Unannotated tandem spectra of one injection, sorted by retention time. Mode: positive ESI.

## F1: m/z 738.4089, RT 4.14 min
699.2258:11 644.0153:100 622.0591:15 622.0070:12 572.6453:13 483.2496:11 461.2718:11 451.4637:12 407.9619:15 398.1571:12 382.1080:13 378.1893:11 360.9316:14 349.1720:11 315.1429:12 293.1569:12 272.0581:11 268.9780:14 247.1501:21 234.1262:14 211.1468:15 180.0758:11

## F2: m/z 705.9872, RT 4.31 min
699.8996:14 645.0101:24 644.0098:100 594.9756:14 584.0360:10 582.0248:19 572.3072:11 562.0554:11 539.2432:11 517.5328:13 517.2567:11 504.2183:13 438.1543:11 412.2178:13 370.2123:14 334.9284:12 293.2133:12 286.1780:16 279.1412:11 249.0560:13 183.1481:11 171.0854:18

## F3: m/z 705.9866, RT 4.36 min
671.0812:10 664.2778:8 656.7539:7 645.0111:8 644.0071:100 622.0173:10 605.7130:8 602.0195:10 597.9014:9 597.0453:8 593.2874:8 575.9742:10 503.2489:8 475.2418:8 461.7506:9 436.0406:8 431.9940:8 427.1514:12 354.8734:8 318.1353:9 260.1154:8 197.9724:10

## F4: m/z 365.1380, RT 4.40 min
365.1374:100 355.0703:17 345.6702:16 339.4049:15 335.2089:13 330.8941:16 328.1954:16 317.9756:13 314.0450:15 301.1106:13 299.1902:14 281.0067:14 266.1003:16 264.0124:13 253.0987:13 243.1305:13 239.2423:17 222.9975:16 208.9834:16 201.1213:15 198.9088:13 148.0981:16

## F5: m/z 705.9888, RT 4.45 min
690.8676:8 685.2609:9 654.5728:10 645.4600:10 645.0059:25 644.0115:100 637.9784:9 610.3257:8 581.3840:9 554.1987:8 549.9528:9 512.9520:10 464.0327:8 453.9280:8 450.8084:9 444.8407:12 431.0059:8 428.9508:12 365.1102:11 356.2021:9 348.8633:8 323.1958:10

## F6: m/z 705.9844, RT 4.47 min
689.1008:8 685.8030:8 653.3566:8 647.0134:15 646.9121:8 645.0151:17 644.0098:100 622.0241:7 587.2773:9 586.0385:8 581.9841:8 552.9487:7 507.5082:8 477.9878:8 471.2588:9 428.9674:8 425.2164:8 422.9214:12 407.2869:9 310.1495:10 181.1015:7 143.1200:9

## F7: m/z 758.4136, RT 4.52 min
758.4075:100 689.4090:14 686.8561:14 661.3369:16 588.2984:43 501.0949:15 471.2372:14 413.2271:15 393.0824:15 345.1807:56 344.1843:49 269.1652:14 245.1269:23 230.1117:14 229.1133:37 227.0998:20 217.1330:38 199.1062:52 197.1193:14 183.1158:29 172.1178:15 169.0964:32

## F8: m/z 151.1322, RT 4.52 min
151.1307:24 146.9934:3 139.0752:8 136.1066:22 135.1042:100 134.9439:5 134.0963:38 133.0790:5 133.0606:4 132.0364:3 131.9984:6 128.9830:5 121.0817:6 120.0780:19 120.0524:5 118.0719:5 110.0098:4 107.0697:4 106.0636:6 98.9849:7 94.0657:5

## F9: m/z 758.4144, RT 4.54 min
758.4042:100 653.4991:7 644.0099:10 589.3096:10 588.2960:18 471.2286:6 346.1835:6 345.1811:18 344.1794:70 327.1655:8 326.1724:14 316.1564:6 297.1989:6 248.1322:6 245.1259:18 229.1155:13 227.1027:35 217.1352:31 199.1077:14 171.1112:8 169.0972:8 141.1010:8

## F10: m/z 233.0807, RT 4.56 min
233.0773:100 227.0788:10 216.9761:12 211.1150:11 210.0869:10 201.0167:13 195.0459:11 192.9365:10 185.9762:10 180.9971:9 175.0335:9 174.9492:13 163.9762:9 159.0820:11 157.0805:11 149.0151:8 133.0790:14 131.0025:15 112.9897:9 101.9491:13 100.9789:9 98.9750:9

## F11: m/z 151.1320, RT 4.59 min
151.1300:22 149.1609:4 142.0411:4 137.1154:5 136.1054:19 135.1029:100 135.0538:3 134.9475:4 134.0953:40 133.0859:4 132.0250:5 132.0057:5 128.0152:4 122.0208:5 120.0800:13 116.0544:4 110.0037:4 108.0771:3 107.0823:5 98.9710:5 95.0741:4 94.0658:5

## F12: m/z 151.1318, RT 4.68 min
151.1293:15 149.1229:2 139.0564:3 136.9523:2 136.1360:4 136.1062:10 135.1034:100 134.9358:2 134.1578:3 134.0951:25 133.0077:2 132.0889:3 132.0035:8 128.9852:5 124.9844:2 122.0944:2 121.0838:2 120.0806:10 119.0166:3 118.0632:2 103.0512:2 95.0740:2

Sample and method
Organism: Actinomyces naeslundii
Instrument: maXis
Time: 5 h
Material: bacterial culture extract
Medium: SHI medium
Project: Actinomyces naeslundi oral isolate
Repository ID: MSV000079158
